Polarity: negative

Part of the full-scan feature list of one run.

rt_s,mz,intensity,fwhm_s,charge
256,996.251,6.5e1,4,-
256,262.070,5.2e1,4,-
256,160.038,4.3e1,4,-
256,193.050,2.3e1,10,-
256,500.999,4.3e1,3,-
256,691.122,4.2e1,2,-
256,447.057,2.9e1,4,-
256,473.001,2.4e1,3,-
256,202.048,2.2e1,3,-
256,726.187,1.9e1,3,-
257,445.984,7.0e1,3,-
257,667.208,6.3e1,3,-
257,161.046,6.2e1,4,-
257,871.309,4.7e1,4,-
257,969.195,3.4e1,5,-
257,784.151,3.0e1,5,-
257,321.120,2.6e1,3,-
257,325.010,2.4e1,3,-
257,643.236,2.0e1,4,-
257,335.039,9.9e1,4,-
257,161.042,7.0e1,6,-
257,668.195,4.3e1,3,-
257,113.023,4.0e1,4,-
257,609.183,3.4e1,7,-
257,536.967,2.3e1,3,-
257,481.059,2.2e1,7,-
257,383.093,1.8e1,6,-
258,101.023,6.7e1,4,-
258,1033.362,2.9e1,3,-
258,691.251,2.1e1,3,-
258,385.997,2.0e1,4,-
258,159.028,1.8e1,4,-
258,479.070,1.6e1,10,-
259,581.184,7.9e1,5,1
259,391.192,1.9e1,3,-
260,623.160,4.7e1,3,-
260,267.088,3.3e1,4,-
260,170.831,1.6e1,4,-
261,777.252,4.2e1,13,1
261,725.189,4.1e1,7,1
261,454.134,2.7e1,3,-
261,515.216,1.9e1,3,-
261,615.219,1.6e1,6,-
261,186.112,3.7e1,2,-
261,853.151,2.7e1,4,-
261,566.117,1.8e1,3,-
261,575.243,1.4e1,4,-
262,739.205,9.1e1,4,-
262,441.277,6.9e1,4,-
262,763.280,3.4e1,4,-
263,633.253,4.5e1,3,-
263,496.084,3.7e1,3,-
263,431.189,6.7e1,3,-
263,530.100,6.7e1,3,-
263,485.117,4.1e1,3,-
264,101.025,2.9e1,4,-
264,697.190,4.4e1,3,-
264,306.075,4.2e1,4,-
265,729.235,2.8e1,4,-
265,809.266,1.5e1,5,-
265,767.164,5.9e1,4,-
265,541.121,3.8e1,4,-
265,473.161,2.4e1,3,-
266,769.174,3.2e1,3,-
266,510.185,2.2e1,6,-
266,521.201,7.8e1,4,-
266,581.186,7.3e1,3,-
266,195.065,2.7e1,3,-
267,739.193,5.6e1,5,-
267,359.145,3.4e1,4,-
267,944.328,2.0e1,4,-
267,427.198,2.3e1,3,-
268,851.234,5.3e1,4,-
268,828.300,5.5e1,3,-
268,102.949,1.5e1,18,-
269,975.340,1.9e1,5,-
270,575.980,9.0e1,4,-
270,981.051,4.8e1,3,-
270,248.847,3.8e1,3,-
270,928.141,3.6e1,3,-
270,576.974,3.3e1,3,-
270,977.115,2.4e1,3,-
271,547.986,9.8e1,5,-
271,1025.273,9.7e1,3,-
271,897.155,9.7e1,2,-
271,926.147,9.5e1,3,-
271,948.122,7.6e1,3,-
271,509.052,7.0e1,4,-
271,223.095,6.6e1,4,-
271,982.060,5.6e1,3,-
271,899.150,4.7e1,3,-
271,1429.160,4.2e1,3,-
271,929.138,3.6e1,2,-
271,518.040,3.0e1,3,-
271,577.969,2.9e1,3,-
271,468.060,2.1e1,5,-
271,1011.052,1.9e1,4,-
271,919.150,6.6e1,4,-
271,1026.263,5.0e1,3,-
271,921.133,4.6e1,3,-
271,372.043,4.1e1,7,-
271,545.001,3.5e1,4,-
271,290.985,2.6e1,3,-
271,811.289,2.5e1,4,-
271,503.995,2.4e1,5,-
271,778.267,1.5e1,5,-
272,152.893,2.7e1,4,-
272,490.044,1.8e1,3,-
272,400.068,3.1e1,6,-
272,959.379,2.9e1,3,-
272,467.073,2.5e1,3,-
273,739.206,3.8e1,4,-
273,510.051,5.8e1,4,1
273,485.109,5.6e1,3,-
274,581.179,7.3e1,3,-
274,582.190,2.2e1,3,-
274,433.209,3.7e1,3,-
275,414.086,9.4e1,3,-
275,784.157,2.3e1,4,-
276,702.023,2.7e1,3,-
277,675.112,7.5e1,3,-
277,630.071,4.3e1,3,-
277,666.043,3.5e1,5,-
277,669.065,1.8e1,5,-
277,431.098,4.6e1,3,-
277,613.126,4.4e1,3,-
277,667.060,3.4e1,4,-
277,615.127,2.6e1,4,-
277,704.014,2.4e1,5,-
278,672.080,1.9e1,4,-
278,644.247,1.4e1,2,-
278,991.372,4.9e1,5,-
278,990.364,3.4e1,4,-
279,492.096,3.8e1,12,-
279,992.357,3.2e1,4,-
279,978.315,1.9e1,4,-
279,779.321,1.8e1,4,-
279,386.109,2.5e1,4,-
280,618.100,7.7e1,2,-
280,447.056,2.6e1,4,-
280,777.245,2.5e1,6,-
281,607.162,6.0e1,3,-
281,651.255,2.9e1,3,-
281,943.324,2.8e1,6,-
282,359.150,1.1e2,3,-
282,717.276,9.7e1,5,-
282,345.108,2.2e1,6,-
282,871.327,2.1e1,4,-
282,771.239,1.8e1,4,-
283,609.173,3.9e1,4,-
283,419.132,3.7e1,3,-
283,601.234,3.2e1,5,-
284,454.021,7.8e1,3,-
284,369.031,3.2e1,4,-
284,161.044,3.2e1,3,-
284,172.831,1.7e1,6,-
284,113.025,1.4e1,6,-
285,816.250,1.9e1,5,-
285,577.159,4.8e1,4,-
286,474.148,3.5e1,4,-
286,807.290,2.5e1,4,-
286,183.012,1.5e1,5,-
286,717.266,8.1e1,5,-
286,977.296,6.0e1,4,1
286,207.012,3.6e1,5,-
287,372.038,2.9e1,7,-
288,594.091,6.1e1,3,-
288,371.117,5.2e1,3,-
288,855.328,3.9e1,3,-
288,343.129,1.9e1,3,-
288,385.146,9.1e1,3,-
288,919.274,2.2e1,3,-
289,585.191,6.6e1,7,1
289,539.340,4.4e1,5,-
289,562.059,3.3e1,4,-
289,591.176,3.2e1,3,1
289,179.066,3.2e1,4,-
289,448.075,2.4e1,4,-
289,908.333,1.4e1,3,-
289,225.113,9.0e1,4,-
289,492.092,3.2e1,7,-
289,102.946,2.0e1,8,-
289,172.831,1.6e1,3,-
290,754.214,5.7e1,3,-
290,913.330,3.4e1,4,-
290,919.299,2.1e1,4,-
290,345.110,4.9e1,4,-
290,921.306,1.9e1,4,-
291,981.321,4.4e1,4,-
291,982.338,2.6e1,3,-
291,537.322,1.9e1,9,-
292,965.332,1.1e2,4,1
293,505.128,6.3e1,2,1
293,168.838,2.2e1,8,-
293,574.828,2.1e1,5,-
293,967.308,2.0e1,5,-
293,309.100,1.0e2,5,-
293,747.193,8.0e1,4,1
293,740.058,6.5e1,6,-
293,749.061,4.4e1,7,-
293,319.138,3.4e1,3,-
293,506.141,2.0e1,4,-
294,808.310,1.1e2,5,-
294,163.039,1.0e2,3,-
294,396.970,9.6e1,5,-
294,147.043,9.6e1,4,-
294,166.061,9.4e1,3,-
294,1074.151,9.2e1,5,-
294,800.104,8.5e1,3,-
294,207.030,7.3e1,5,-
294,180.075,6.4e1,3,-
294,1057.185,6.2e1,4,-
294,193.047,5.4e1,5,-
294,696.162,5.2e1,4,-
294,437.183,4.6e1,4,-
294,150.030,3.0e1,5,-
294,1411.212,2.9e1,3,-
294,651.174,2.2e1,5,-
294,751.066,1.9e1,3,-
294,745.061,1.0e2,3,1
294,665.132,1.0e2,7,-
294,209.041,9.8e1,3,-
294,1041.174,6.8e1,4,1
294,1057.165,6.5e1,4,-
294,650.183,5.4e1,4,-
294,748.067,4.9e1,5,-
294,355.063,4.1e1,3,-
294,764.038,3.9e1,6,1
294,1147.379,3.7e1,4,-
294,809.296,3.6e1,4,-
294,206.091,3.1e1,4,-
294,700.119,2.7e1,6,-
294,1807.203,2.6e1,4,-
294,918.125,2.0e1,3,-
294,763.055,1.8e1,4,-
294,1254.422,1.5e1,3,-
295,1075.147,1.1e2,4,1
295,178.062,9.7e1,9,-
295,447.119,7.4e1,5,-
295,739.055,6.0e1,6,-
295,203.073,5.8e1,4,-
295,499.166,4.8e1,5,-
295,238.049,4.8e1,5,-
295,1356.292,3.8e1,4,-
295,479.997,3.3e1,6,-
295,877.389,3.0e1,5,-
295,1068.134,2.9e1,7,-
295,839.258,2.8e1,4,-
295,889.284,2.5e1,6,-
295,153.052,2.5e1,6,-
295,135.018,1.9e1,6,-
295,115.919,1.6e1,12,-
295,116.928,5.3e1,38,-
295,395.972,4.5e1,3,-
295,1093.307,3.4e1,5,-
295,151.039,3.3e1,4,-
295,805.035,3.2e1,4,-
295,1408.199,2.6e1,5,-
295,715.081,2.5e1,5,-
295,121.030,2.5e1,10,-
295,564.133,2.2e1,4,-
295,694.129,1.9e1,9,-
296,768.033,9.6e1,9,-
296,447.129,7.9e1,8,-
296,467.167,6.2e1,5,1
296,823.300,5.5e1,6,-
296,455.033,4.4e1,6,-
296,428.969,4.4e1,6,-
296,499.924,3.5e1,4,-
296,358.136,2.4e1,6,-
296,795.300,2.7e1,3,-
296,351.001,2.7e1,4,-
296,772.047,2.0e1,6,-
296,490.952,1.9e1,3,-
297,467.158,7.8e1,4,-
297,767.019,2.7e1,4,-
297,356.097,2.4e1,5,-
297,524.995,1.6e1,4,-
297,577.153,4.6e1,4,1
297,1103.399,2.0e1,3,-
297,755.063,1.6e1,5,-
298,307.167,4.6e1,4,-
298,699.113,3.3e1,7,-
298,753.214,2.7e1,5,-
298,745.072,5.8e1,5,-
298,479.103,4.1e1,8,-
298,466.937,3.3e1,8,-
298,959.332,1.7e1,7,-
299,819.231,1.1e2,7,1
299,526.004,9.1e1,3,1
299,396.965,8.2e1,4,-
299,420.984,7.5e1,4,-
299,742.056,6.0e1,4,-
299,518.131,5.9e1,2,-
299,943.346,4.9e1,5,1
299,116.006,3.8e1,4,-
299,738.053,3.3e1,3,-
299,166.056,2.9e1,4,-
299,135.041,2.3e1,6,-
299,729.244,1.8e1,3,-
299,704.106,1.0e2,4,-
299,421.993,6.3e1,9,-
299,711.139,6.0e1,3,-
299,633.202,5.4e1,4,-
299,1125.048,5.1e1,5,1
299,207.027,3.3e1,4,-
299,666.132,3.0e1,3,-
299,804.012,2.4e1,4,-
299,696.142,2.2e1,6,-
299,821.258,2.0e1,5,-
300,499.914,6.2e1,4,-
300,1172.216,5.1e1,3,-
300,747.041,2.8e1,4,-
300,172.834,2.2e1,6,-
300,489.948,1.9e1,5,-
300,501.905,4.7e1,9,-
300,143.952,3.5e1,5,-
301,539.217,6.5e1,4,-
301,365.083,1.7e1,3,-
301,766.014,3.7e1,5,-
302,855.275,1.7e1,5,-
303,537.330,2.8e1,4,-
303,635.245,2.8e1,3,-
303,499.168,8.7e1,3,-
303,563.152,2.6e1,4,-
304,753.225,6.9e1,6,-
304,618.095,5.0e1,4,-
304,809.306,2.6e1,3,-
304,151.038,1.9e1,4,-
304,845.251,1.8e1,6,-
304,662.091,1.7e1,3,-
304,672.256,2.1e1,4,-
304,779.300,1.6e1,3,-
305,716.244,1.7e1,5,-
305,102.949,1.6e1,10,-
305,168.837,1.6e1,6,-
305,846.235,1.4e1,4,-
305,791.269,3.4e1,6,-
306,163.038,2.3e1,3,-
306,702.102,1.8e1,3,-
306,493.095,1.6e1,4,-
306,119.049,6.1e1,6,-
306,515.020,4.3e1,4,-
307,207.028,9.7e1,4,-
307,428.110,2.4e1,6,-
307,701.083,1.5e1,4,-
307,183.019,1.4e1,3,-
307,508.095,5.3e1,4,-
307,562.130,1.8e1,5,-
307,841.298,1.6e1,5,-
308,415.195,9.7e1,5,-
308,222.059,2.1e1,5,-
308,616.215,1.7e1,6,-
309,257.129,7.0e1,4,-
309,514.114,6.0e1,4,-
309,122.060,2.2e1,3,-
309,136.077,1.5e1,4,-
311,137.007,3.7e1,8,-
311,909.362,1.9e1,3,-
311,757.234,1.4e1,3,-
311,434.055,3.6e1,4,-
311,534.178,3.1e1,4,-
312,533.164,8.0e1,3,-
312,353.102,7.3e1,4,-
312,535.310,5.9e1,5,1
312,753.219,2.9e1,4,1
313,172.829,2.1e1,14,-
314,563.991,1.1e2,5,-
314,563.002,8.9e1,7,-
314,172.834,2.2e1,10,-
314,570.012,2.0e1,4,-
315,1141.245,9.7e1,4,1
315,290.984,8.5e1,3,-
315,601.949,6.6e1,5,-
315,381.955,6.0e1,2,-
315,1036.296,5.6e1,3,-
315,1413.263,5.3e1,4,1
315,598.960,5.2e1,6,-
315,467.094,4.2e1,7,-
315,974.108,3.9e1,4,-
315,600.950,2.9e1,4,-
315,1000.418,2.6e1,4,-
315,524.012,1.9e1,3,-
315,1452.217,1.1e2,4,1
315,987.105,1.0e2,5,-
315,1096.340,8.4e1,3,-
315,1270.405,7.3e1,4,1
315,970.252,7.0e1,4,-
315,1451.208,6.7e1,4,-
315,179.882,4.5e1,4,-
315,1457.215,4.1e1,4,-
315,900.165,3.8e1,5,-
315,385.948,3.5e1,5,-
315,1016.073,3.1e1,4,-
315,1907.329,2.8e1,3,-
315,1390.330,2.8e1,3,-
315,944.253,2.5e1,4,-
315,1021.110,2.1e1,4,-
315,115.920,1.9e1,7,-
315,603.946,1.7e1,4,-
